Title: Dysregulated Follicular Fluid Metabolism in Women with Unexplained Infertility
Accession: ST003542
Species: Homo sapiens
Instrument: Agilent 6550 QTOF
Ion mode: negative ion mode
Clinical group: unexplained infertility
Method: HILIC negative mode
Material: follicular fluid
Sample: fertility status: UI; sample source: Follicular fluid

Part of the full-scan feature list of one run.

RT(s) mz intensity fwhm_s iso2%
813 473.0650 5.7e2 30 -
813 387.0974 4.5e2 8 -
813 329.0071 4.2e2 22 -
813 203.0130 2.8e2 17 -
814 171.0152 1.0e3 38 -
814 255.0103 4.6e2 15 -
814 437.0752 3.7e2 17 -
814 574.2721 3.5e2 30 -
816 254.0412 1.0e3 48 -
816 254.0178 6.1e2 19 -
816 317.0246 5.7e2 13 -
816 424.0854 4.9e2 24 -
816 233.9998 4.8e2 71 -
816 394.0983 4.6e2 66 -
816 450.0929 4.4e2 35 -
816 118.9777 3.4e2 21 -
816 324.0912 3.4e2 19 -
816 483.0513 3.3e2 29 -
818 449.0891 5.0e2 23 -
818 278.0651 4.8e2 11 -
818 330.0783 4.5e2 53 -
818 140.0312 3.8e2 25 -
818 179.8374 3.8e2 23 -
818 215.0637 3.3e2 12 -
818 172.0683 2.6e2 17 -
819 276.9256 6.4e2 22 -
819 232.9201 5.2e2 52 -
819 177.9082 4.8e2 15 -
819 332.1036 4.7e2 58 -
820 414.1073 1.4e3 242 -
820 149.0063 5.2e2 40 -
820 367.1127 5.0e2 15 -
820 250.9781 4.4e2 21 -
820 251.0710 3.5e2 10 -
820 451.5697 3.4e2 41 -
820 188.0334 3.2e2 14 -
823 436.0680 7.7e2 21 -
823 318.0561 5.2e2 37 -
823 208.9088 4.9e2 36 -
823 372.1004 4.0e2 10 -
823 275.1012 3.4e2 12 -
823 234.0764 3.3e2 16 -
823 530.2466 2.9e2 16 -
824 101.0215 4.2e2 25 -
824 255.0141 4.1e2 18 -
825 190.9955 7.8e2 17 -
825 473.1728 7.6e2 117 -
825 436.0735 6.6e2 94 -
825 360.0991 6.0e2 100 -
825 246.9460 3.6e2 36 -
828 174.0543 6.9e2 36 -
828 196.0346 4.6e2 16 -
828 397.1669 3.5e2 15 -
828 475.1729 3.5e2 27 -
828 351.1204 3.1e2 11 -
828 471.2371 2.8e2 10 -
830 317.0208 6.4e2 36 -
830 428.1169 6.1e2 28 -
831 162.0379 6.5e2 42 -
831 442.0655 5.5e2 43 -
831 309.1668 4.3e2 14 -
831 402.9912 2.9e2 8 -
831 468.1051 2.8e2 14 -
832 333.0688 5.4e2 12 -
832 279.0349 5.3e2 95 -
832 135.8915 4.4e2 45 -
832 138.8561 4.0e2 11 -
832 272.9313 3.4e2 36 -
832 405.1733 3.2e2 18 -
835 402.1310 8.8e2 46 -
835 365.0422 5.8e2 17 -
835 217.1020 4.8e2 45 -
835 404.1387 4.7e2 19 -
835 236.0731 4.7e2 35 -
835 503.0680 4.0e2 14 -
835 188.0518 3.9e2 12 -
835 309.1066 3.5e2 26 -
835 136.0362 2.9e2 16 -
836 203.0519 5.9e2 30 -
836 318.0904 5.5e2 38 -
836 212.9245 4.9e2 77 -
836 311.1635 4.1e2 6 -
836 303.1078 3.6e2 22 -
837 108.0428 1.5e3 122 -
837 309.0444 6.4e2 26 -
837 481.0581 5.7e2 152 -
837 216.0645 3.7e2 14 -
837 399.0355 3.2e2 17 -
837 545.2430 2.9e2 17 -
839 209.0237 4.7e2 24 -
841 291.0297 6.8e2 20 -
841 330.0744 5.9e2 22 -
841 401.1235 5.8e2 94 -
841 422.0990 5.7e2 19 -
841 460.1653 4.2e2 20 -
841 158.9754 3.7e2 21 -
842 219.0455 7.4e2 72 -
842 110.0223 5.1e2 78 -
842 179.8371 5.0e2 11 -
842 351.0844 4.8e2 12 -
842 400.9942 4.7e2 13 -
842 419.0696 4.7e2 23 -
842 415.1437 2.6e2 9 -
843 296.0272 6.9e2 57 -
843 445.0627 6.2e2 70 -
843 365.0470 5.5e2 6 -
843 278.0630 4.7e2 34 -
843 443.1939 3.7e2 42 -
843 271.0419 3.0e2 9 -
846 193.0450 1.1e3 18 -
846 369.0974 7.7e2 23 -
846 396.0973 5.1e2 106 -
846 402.9912 3.3e2 7 -
846 334.0681 3.1e2 12 -
847 351.0882 9.2e2 98 -
847 188.0524 4.0e2 34 -
847 217.0986 3.9e2 16 -
847 121.0264 3.3e2 12 -
848 122.0214 5.8e2 27 -
848 474.2067 3.7e2 16 -
848 243.0525 3.3e2 17 -
851 135.0271 1.7e3 94 -
851 318.0551 5.6e2 36 -
851 457.1807 5.5e2 76 -
851 203.7944 4.6e2 11 -
851 222.0560 2.8e2 12 -
853 343.1042 6.3e2 183 -
853 162.0387 5.5e2 13 -
853 236.1013 5.1e2 61 -
853 363.1343 4.5e2 51 -
853 239.0194 4.2e2 48 -
853 450.0707 3.9e2 14 -
853 504.2041 3.8e2 19 -
853 334.1057 3.4e2 13 -
853 197.9528 2.4e2 12 -
854 126.0190 4.8e2 33 -
854 442.1375 4.6e2 16 -
854 235.0044 4.5e2 32 -
854 547.0723 4.2e2 18 -
854 451.5723 3.5e2 25 -
854 310.0399 2.5e2 14 -
855 261.8873 7.2e2 105 -
855 333.0681 6.8e2 12 -
855 123.8988 5.6e2 45 -
855 219.0435 5.5e2 7 -
855 367.0576 5.2e2 12 -
855 352.1148 5.0e2 18 -
855 205.0304 4.8e2 29 -
855 203.0175 3.5e2 14 -
855 301.9451 2.7e2 10 -
855 132.0272 2.5e2 18 -
858 375.0969 9.3e2 189 -
858 209.0257 8.0e2 65 -
858 367.1147 4.3e2 9 -
858 134.9870 4.0e2 11 -
858 324.0923 3.7e2 29 -
859 220.0582 7.7e2 21 -
859 433.1674 6.3e2 198 -
859 273.0328 6.2e2 39 -
859 422.0903 4.4e2 8 -
859 437.0753 4.3e2 23 -
859 305.0582 4.0e2 10 -
859 283.0351 3.4e2 15 -
859 358.0157 3.4e2 16 -
860 174.0513 7.0e2 15 -
860 318.0877 5.6e2 24 -
860 223.0412 3.9e2 26 -
860 233.0610 2.9e2 7 -
862 330.0799 4.7e2 12 -
862 402.9930 4.1e2 19 -
862 516.5603 4.0e2 32 -
862 255.0488 3.8e2 12 -
862 502.0651 3.5e2 26 -
862 213.9666 2.7e2 28 -
864 402.1317 1.0e3 82 -
864 245.0924 8.1e2 214 -
864 400.9976 5.4e2 47 -
864 246.9456 4.6e2 29 -
864 349.0835 4.5e2 41 -
864 429.0689 4.2e2 24 -
864 320.0878 3.5e2 44 -
864 474.2094 3.4e2 31 -
864 226.9660 3.3e2 17 -
865 237.0570 1.5e3 54 -
865 455.2070 7.3e2 117 -
865 268.0813 6.4e2 8 -
865 229.1137 5.7e2 56 -
865 292.0978 5.7e2 132 -
865 474.1665 5.3e2 51 -
865 370.1076 3.9e2 14 -
865 341.0299 3.7e2 17 -
865 174.0110 3.3e2 19 -
865 112.0083 3.0e2 21 -
865 455.0601 2.8e2 8 -
865 442.5663 2.7e2 22 -
866 250.0701 1.0e3 83 -
866 291.0283 7.3e2 12 -
866 394.1004 4.6e2 56 -
866 232.9209 4.4e2 27 -
866 178.0237 4.2e2 14 -
